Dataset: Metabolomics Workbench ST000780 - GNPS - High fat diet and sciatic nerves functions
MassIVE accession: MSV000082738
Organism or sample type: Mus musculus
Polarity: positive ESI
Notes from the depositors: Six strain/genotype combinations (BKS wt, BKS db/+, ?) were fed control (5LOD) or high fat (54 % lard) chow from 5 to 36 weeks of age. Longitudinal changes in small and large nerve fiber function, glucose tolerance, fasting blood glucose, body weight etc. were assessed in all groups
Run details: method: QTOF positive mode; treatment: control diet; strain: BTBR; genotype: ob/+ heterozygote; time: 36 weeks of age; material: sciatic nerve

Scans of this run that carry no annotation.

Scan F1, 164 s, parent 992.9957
637.304(1.00)
695.358(0.76)
659.292(0.37)
661.284(0.18)
654.329(0.17)
581.248(0.14)
662.291(0.12)
660.295(0.11)
993.003(0.08)

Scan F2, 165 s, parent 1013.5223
637.304(1.00)
736.410(0.82)
1013.517(0.33)
654.331(0.23)
581.234(0.15)
353.270(0.08)
638.306(0.07)
376.321(0.06)
100.113(0.05)
377.327(0.05)
695.345(0.04)

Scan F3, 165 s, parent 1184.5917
531.273(1.00)
1184.594(0.50)
548.301(0.11)
637.305(0.09)
397.201(0.06)
854.330(0.05)

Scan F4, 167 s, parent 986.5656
638.306(1.00)
639.310(0.86)
655.335(0.44)
656.338(0.43)
637.306(0.34)
654.332(0.16)
582.247(0.08)
821.417(0.08)
583.247(0.06)

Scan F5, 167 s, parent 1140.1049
974.959(1.00)
637.304(0.75)
659.289(0.58)
975.464(0.26)
654.317(0.18)
638.314(0.13)
655.345(0.06)
581.252(0.05)
660.300(0.05)
639.321(0.05)

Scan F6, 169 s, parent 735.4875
735.484(1.00)
699.508(0.27)
295.195(0.19)
625.469(0.19)
607.458(0.13)
369.232(0.11)
387.240(0.10)
405.208(0.10)
313.276(0.04)
331.290(0.04)
313.207(0.03)
461.270(0.03)
239.239(0.01)
351.225(0.01)
184.072(0.01)

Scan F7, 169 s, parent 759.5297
429.252(1.00)
759.528(0.76)
699.506(0.36)
295.195(0.29)
369.231(0.12)
625.468(0.11)
607.460(0.09)
387.241(0.06)
313.205(0.04)

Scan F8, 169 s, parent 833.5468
668.408(1.00)
503.268(0.44)
833.542(0.16)
817.366(0.14)
195.037(0.13)
773.442(0.08)
668.895(0.07)
743.312(0.05)
743.339(0.05)
295.193(0.04)

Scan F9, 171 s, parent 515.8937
515.899(1.00)
350.259(0.99)
350.761(0.92)
295.192(0.44)
387.249(0.26)
231.143(0.16)
223.049(0.13)
296.204(0.11)
131.002(0.11)
353.268(0.08)
313.200(0.08)
388.242(0.07)
370.239(0.05)

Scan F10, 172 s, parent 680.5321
350.257(1.00)
515.396(0.97)
332.287(0.92)
331.284(0.74)
333.290(0.64)
314.276(0.54)
349.313(0.52)
313.273(0.48)
348.310(0.39)
350.316(0.36)
315.281(0.35)
680.531(0.14)
239.237(0.12)
240.240(0.12)
387.244(0.09)
295.195(0.07)
241.242(0.05)
231.144(0.05)

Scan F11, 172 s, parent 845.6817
515.395(1.00)
721.486(0.86)
350.257(0.48)
680.535(0.23)
845.679(0.18)
660.602(0.18)
409.227(0.13)
783.482(0.13)
647.452(0.10)
515.899(0.08)
515.301(0.07)
573.415(0.07)
785.500(0.06)
455.228(0.06)
515.262(0.04)
184.073(0.04)
451.222(0.04)

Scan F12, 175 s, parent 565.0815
371.054(1.00)
195.036(0.26)
329.008(0.11)
565.082(0.10)
310.998(0.05)
505.277(0.04)

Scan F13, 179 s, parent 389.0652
195.036(1.00)
116.968(0.30)
371.055(0.19)
389.066(0.07)
134.978(0.04)

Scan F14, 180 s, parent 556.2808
539.254(1.00)
159.080(0.19)
373.101(0.17)
357.067(0.15)
483.194(0.11)
556.279(0.07)
231.078(0.06)
371.102(0.06)
175.015(0.05)
355.072(0.05)
372.101(0.04)

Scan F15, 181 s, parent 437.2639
256.961(1.00)
59.064(0.31)
274.974(0.21)
100.115(0.11)
376.917(0.10)
350.099(0.10)
121.104(0.10)
80.949(0.10)
437.267(0.07)
375.279(0.07)
314.992(0.06)
313.883(0.06)
303.191(0.06)
59.074(0.05)

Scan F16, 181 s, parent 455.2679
321.209(1.00)
455.267(0.61)
395.248(0.26)

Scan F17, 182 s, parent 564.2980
504.277(1.00)
443.224(0.61)
564.298(0.31)
461.240(0.17)
161.961(0.05)
522.279(0.05)

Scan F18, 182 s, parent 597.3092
597.310(1.00)
59.063(0.16)
537.192(0.01)
372.936(0.01)
535.186(0.01)
478.246(0.01)

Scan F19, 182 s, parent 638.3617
638.361(1.00)
100.112(0.23)
539.255(0.14)
582.244(0.13)
581.250(0.03)
159.081(0.03)
578.217(0.03)
195.033(0.02)
101.112(0.02)
253.088(0.02)
621.317(0.02)
231.074(0.02)
621.299(0.02)
527.011(0.01)
523.472(0.01)
83.087(0.01)
338.031(0.01)
337.028(0.01)

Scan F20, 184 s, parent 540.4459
540.444(1.00)
327.202(0.37)
133.085(0.09)
379.280(0.09)
177.111(0.06)
184.072(0.06)
478.260(0.06)
321.205(0.06)
443.235(0.05)
159.083(0.05)
89.061(0.05)
523.254(0.05)
504.253(0.05)
480.220(0.04)
372.975(0.04)
195.034(0.04)
467.196(0.04)
480.266(0.03)

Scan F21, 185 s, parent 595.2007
595.201(1.00)
59.062(0.33)
401.197(0.19)
510.287(0.12)
535.267(0.10)
195.034(0.06)
238.998(0.05)
535.194(0.05)
533.277(0.04)
515.413(0.03)
515.390(0.03)
410.360(0.03)
535.213(0.02)
535.238(0.02)
449.248(0.02)
401.225(0.02)
475.001(0.02)
414.970(0.01)

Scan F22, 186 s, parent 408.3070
250.179(1.00)
408.308(0.80)
221.175(0.75)
266.173(0.40)
406.295(0.26)
362.305(0.19)
81.020(0.14)
178.120(0.10)
206.150(0.10)
192.136(0.08)
164.105(0.08)
248.161(0.07)
220.170(0.07)
149.025(0.07)
391.340(0.06)
94.027(0.06)
195.121(0.06)
150.089(0.05)

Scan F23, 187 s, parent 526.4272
526.430(1.00)
327.200(0.44)
341.305(0.15)
133.089(0.10)
509.389(0.08)
89.060(0.06)
509.348(0.06)
509.423(0.05)
177.110(0.04)
508.325(0.04)
385.292(0.03)
195.037(0.03)
375.279(0.03)
421.266(0.03)
239.145(0.02)
509.407(0.02)
283.173(0.02)
365.147(0.02)

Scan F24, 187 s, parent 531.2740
531.274(1.00)
119.086(0.55)
397.202(0.11)
133.065(0.11)
263.128(0.10)
411.179(0.06)
307.118(0.04)
235.150(0.03)

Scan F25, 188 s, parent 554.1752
371.101(1.00)
355.069(0.69)
223.064(0.31)
281.051(0.23)
266.999(0.21)
554.176(0.21)
207.033(0.12)
537.151(0.07)
297.080(0.06)
420.187(0.05)

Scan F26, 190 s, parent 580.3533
195.036(1.00)
580.358(0.28)
116.969(0.10)

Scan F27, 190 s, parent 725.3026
195.036(1.00)
725.298(0.27)
380.289(0.12)
621.232(0.08)
381.291(0.07)
603.247(0.07)
379.288(0.07)
116.969(0.05)

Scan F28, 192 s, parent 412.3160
275.258(1.00)
217.018(0.90)
218.023(0.74)
412.311(0.33)
352.309(0.28)
100.112(0.26)
107.072(0.19)
324.321(0.17)
232.982(0.17)
395.250(0.14)
395.300(0.13)
330.249(0.12)
293.007(0.11)
149.019(0.09)
395.387(0.08)
150.023(0.08)
89.061(0.07)
83.088(0.07)

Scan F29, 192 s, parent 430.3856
430.388(1.00)
311.296(0.91)
329.245(0.29)
413.312(0.06)
413.348(0.04)

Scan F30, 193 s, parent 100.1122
55.057(1.00)
83.088(0.69)
100.114(0.52)

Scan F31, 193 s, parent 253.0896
195.036(1.00)
116.968(0.72)
59.063(0.37)
253.090(0.12)
134.979(0.05)

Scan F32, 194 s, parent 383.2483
323.226(1.00)
383.252(0.19)
341.235(0.12)

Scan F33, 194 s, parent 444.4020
324.228(1.00)
100.113(0.36)
323.229(0.27)
384.252(0.24)
310.213(0.17)
342.241(0.13)
444.404(0.12)
59.062(0.11)
309.209(0.08)
383.251(0.06)
325.228(0.05)
83.086(0.04)
384.294(0.04)

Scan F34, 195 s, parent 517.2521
517.254(1.00)
232.984(0.39)
387.301(0.13)
323.221(0.06)
310.270(0.06)
499.345(0.05)
148.890(0.05)
250.997(0.05)
250.987(0.04)
268.253(0.03)
149.073(0.02)
356.208(0.02)

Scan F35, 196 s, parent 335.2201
335.218(1.00)
318.295(0.10)
195.030(0.01)
59.063(0.01)
72.094(0.01)

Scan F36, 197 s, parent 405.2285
405.230(1.00)
195.033(0.19)
345.213(0.16)
323.227(0.15)
327.284(0.08)
370.302(0.07)
323.239(0.05)
314.280(0.05)
116.965(0.04)
313.268(0.04)
388.297(0.03)
370.271(0.03)
131.075(0.02)
217.015(0.02)
370.324(0.02)
70.078(0.02)
241.023(0.02)
388.313(0.02)

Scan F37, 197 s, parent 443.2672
323.225(1.00)
443.267(0.39)
309.209(0.37)
383.247(0.28)
341.237(0.12)
324.227(0.04)

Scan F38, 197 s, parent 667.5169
667.515(1.00)
323.226(0.32)
607.498(0.28)
309.211(0.23)
383.249(0.08)
327.217(0.04)
341.237(0.03)
665.362(0.01)
625.515(0.01)

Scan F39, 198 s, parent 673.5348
329.243(1.00)
673.532(0.61)
367.281(0.16)
389.262(0.07)

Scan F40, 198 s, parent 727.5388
667.517(1.00)
443.266(0.26)
309.210(0.19)
607.497(0.16)
323.227(0.14)
727.535(0.10)
383.249(0.09)

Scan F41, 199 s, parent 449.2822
367.281(1.00)
389.263(0.38)
449.285(0.27)
104.995(0.12)
432.340(0.11)
195.036(0.10)
315.221(0.08)
255.002(0.07)
369.291(0.07)
59.064(0.06)
367.327(0.05)
432.323(0.05)
356.082(0.05)

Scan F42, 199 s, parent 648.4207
648.424(1.00)
507.401(0.19)
259.153(0.16)
339.292(0.11)
390.275(0.08)
323.226(0.07)
310.144(0.06)
607.483(0.05)
507.428(0.05)
225.149(0.04)
171.099(0.04)
607.514(0.03)
588.183(0.03)
195.038(0.03)
308.282(0.02)
292.303(0.02)
153.093(0.02)
185.120(0.02)

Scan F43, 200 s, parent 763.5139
763.514(1.00)
727.542(0.47)
309.207(0.29)
653.497(0.28)
635.494(0.16)
703.475(0.16)
383.247(0.14)
419.226(0.14)
599.271(0.10)
578.483(0.08)
667.519(0.08)
667.540(0.07)
184.073(0.05)
653.543(0.04)
578.521(0.04)
401.258(0.04)
185.081(0.04)
599.251(0.04)

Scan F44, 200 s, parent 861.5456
861.542(1.00)
517.254(0.68)
577.272(0.62)
503.240(0.28)
801.534(0.21)
325.028(0.06)
232.983(0.06)

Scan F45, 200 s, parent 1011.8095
667.517(1.00)
1011.810(0.74)
727.546(0.10)
309.212(0.05)
951.797(0.04)

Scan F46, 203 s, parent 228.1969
228.195(1.00)
95.087(0.56)
175.148(0.54)
193.160(0.41)
211.172(0.37)
155.104(0.28)
159.092(0.27)
67.055(0.24)
79.055(0.22)
109.102(0.20)
81.069(0.18)
55.057(0.17)
184.101(0.12)
97.104(0.11)
119.086(0.11)
69.071(0.10)
83.087(0.09)
93.078(0.09)

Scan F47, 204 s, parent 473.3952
473.391(1.00)
88.076(0.73)
195.036(0.51)
279.097(0.27)
59.064(0.17)
237.080(0.16)
116.968(0.13)
414.254(0.08)
413.269(0.08)
88.101(0.07)
413.190(0.06)

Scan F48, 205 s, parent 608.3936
608.392(1.00)
423.380(0.64)
590.381(0.24)
436.379(0.10)
349.345(0.09)
503.344(0.09)
548.342(0.05)
155.011(0.05)
591.358(0.03)

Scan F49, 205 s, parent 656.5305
639.308(1.00)
639.420(0.79)
583.360(0.16)
219.175(0.11)
527.297(0.04)

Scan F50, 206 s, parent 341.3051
341.307(1.00)
59.062(0.29)
229.039(0.12)
171.060(0.05)
285.275(0.05)
165.073(0.05)
281.083(0.05)
247.054(0.05)
83.087(0.04)

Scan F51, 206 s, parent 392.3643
59.062(1.00)
149.023(0.25)
392.361(0.21)
150.026(0.16)
113.060(0.16)
375.262(0.11)
167.033(0.10)
271.944(0.07)
331.998(0.04)

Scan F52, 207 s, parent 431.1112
237.083(1.00)
195.036(0.68)
116.969(0.19)
431.109(0.07)

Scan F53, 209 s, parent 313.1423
149.024(1.00)
91.055(0.80)
205.084(0.22)
313.143(0.19)
296.230(0.15)
119.089(0.14)
59.063(0.11)
118.089(0.09)
57.076(0.07)
296.191(0.06)
109.107(0.05)

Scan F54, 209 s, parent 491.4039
491.400(1.00)
59.064(0.68)
100.112(0.13)
371.237(0.11)
432.281(0.10)
431.157(0.10)
274.865(0.08)
372.264(0.07)
195.038(0.06)
474.235(0.05)
474.349(0.05)
431.215(0.05)
431.250(0.05)
482.858(0.04)
101.117(0.03)
211.039(0.03)

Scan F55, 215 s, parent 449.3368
432.340(1.00)
342.310(0.96)
414.334(0.92)
59.063(0.87)
195.034(0.31)
116.968(0.20)
341.303(0.18)
254.999(0.13)
129.054(0.13)
431.022(0.13)
396.327(0.11)
387.297(0.11)
346.912(0.09)
372.982(0.08)
431.325(0.07)
147.066(0.07)
255.100(0.07)
196.040(0.06)

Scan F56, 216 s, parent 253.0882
195.036(1.00)
116.968(0.70)
59.063(0.42)
253.088(0.10)
134.978(0.07)

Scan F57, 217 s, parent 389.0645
195.036(1.00)
116.968(0.28)
371.054(0.19)
389.066(0.05)

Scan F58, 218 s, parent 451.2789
451.284(1.00)
59.062(0.72)
416.356(0.70)
195.036(0.55)
390.961(0.27)
408.982(0.21)
279.255(0.06)

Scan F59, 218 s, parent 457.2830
323.226(1.00)
457.284(0.74)
397.262(0.10)
341.238(0.08)

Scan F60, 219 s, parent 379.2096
344.314(1.00)
362.323(0.95)
149.023(0.50)
217.020(0.19)
280.100(0.19)
343.313(0.16)
342.315(0.15)
270.279(0.12)
342.295(0.11)
214.955(0.07)
201.045(0.07)
95.087(0.06)
361.316(0.06)
202.066(0.05)
97.098(0.05)
96.091(0.05)
86.110(0.05)
71.087(0.04)
